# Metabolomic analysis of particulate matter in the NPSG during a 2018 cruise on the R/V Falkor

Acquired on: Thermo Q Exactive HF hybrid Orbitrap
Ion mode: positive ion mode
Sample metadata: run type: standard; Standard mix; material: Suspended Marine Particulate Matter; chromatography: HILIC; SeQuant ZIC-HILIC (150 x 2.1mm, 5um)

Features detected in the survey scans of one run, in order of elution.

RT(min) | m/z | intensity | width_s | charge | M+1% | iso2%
3.11 | 234.912 | 1.2e5 | 19 | - | - | -
3.11 | 368.228 | 1.2e5 | 254 | - | - | -
3.11 | 417.775 | 1.2e5 | 15 | - | - | -
3.11 | 446.865 | 1.2e5 | 20 | - | - | -
3.11 | 502.711 | 1.1e5 | 15 | - | - | -
3.11 | 271.154 | 1.1e5 | 404 | - | - | -
3.11 | 281.821 | 9.5e4 | 15 | - | - | -
3.11 | 545.817 | 9.4e4 | 22 | - | - | -
3.11 | 535.798 | 6.8e4 | 15 | - | - | -
3.11 | 313.164 | 5.8e4 | 172 | - | - | -
3.11 | 211.973 | 5.7e4 | 16 | - | - | -
3.11 | 360.238 | 5.3e4 | 48 | - | - | -
3.11 | 228.159 | 5.3e4 | 8 | - | - | -
3.11 | 357.967 | 4.6e4 | 13 | - | - | -
3.13 | 250.941 | 2.1e5 | 18 | - | - | -
3.13 | 292.175 | 2.0e5 | 413 | - | - | -
3.13 | 252.940 | 1.6e5 | 18 | - | - | -
3.13 | 312.909 | 1.1e5 | 34 | - | - | -
3.13 | 283.819 | 1.1e5 | 16 | - | - | -
3.13 | 504.709 | 1.0e5 | 15 | - | - | -
3.13 | 149.014 | 8.2e4 | 23 | - | - | -
3.13 | 167.007 | 7.6e4 | 22 | - | - | -
3.13 | 285.817 | 6.7e4 | 12 | - | - | -
3.13 | 212.897 | 6.5e4 | 15 | - | - | -
3.13 | 636.747 | 5.9e4 | 16 | - | - | -
3.13 | 398.994 | 5.9e4 | 22 | - | - | -
3.13 | 239.164 | 5.4e4 | 52 | - | - | -
3.13 | 244.191 | 5.4e4 | 7 | - | - | -
3.13 | 422.274 | 4.9e4 | 16 | - | - | -
3.13 | 196.133 | 4.7e4 | 12 | - | - | -
3.13 | 223.096 | 4.6e4 | 21 | - | - | -
3.14 | 278.160 | 2.6e5 | 460 | - | - | -
3.14 | 203.139 | 1.7e5 | 25 | - | - | -
3.14 | 533.800 | 1.3e5 | 22 | - | - | -
3.14 | 236.910 | 1.2e5 | 15 | - | - | -
3.14 | 167.071 | 9.7e4 | 75 | - | - | -
3.14 | 370.963 | 8.8e4 | 64 | - | - | -
3.14 | 414.989 | 8.7e4 | 24 | - | - | -
3.14 | 350.181 | 8.4e4 | 171 | - | - | -
3.14 | 135.067 | 7.1e4 | 62 | - | - | -
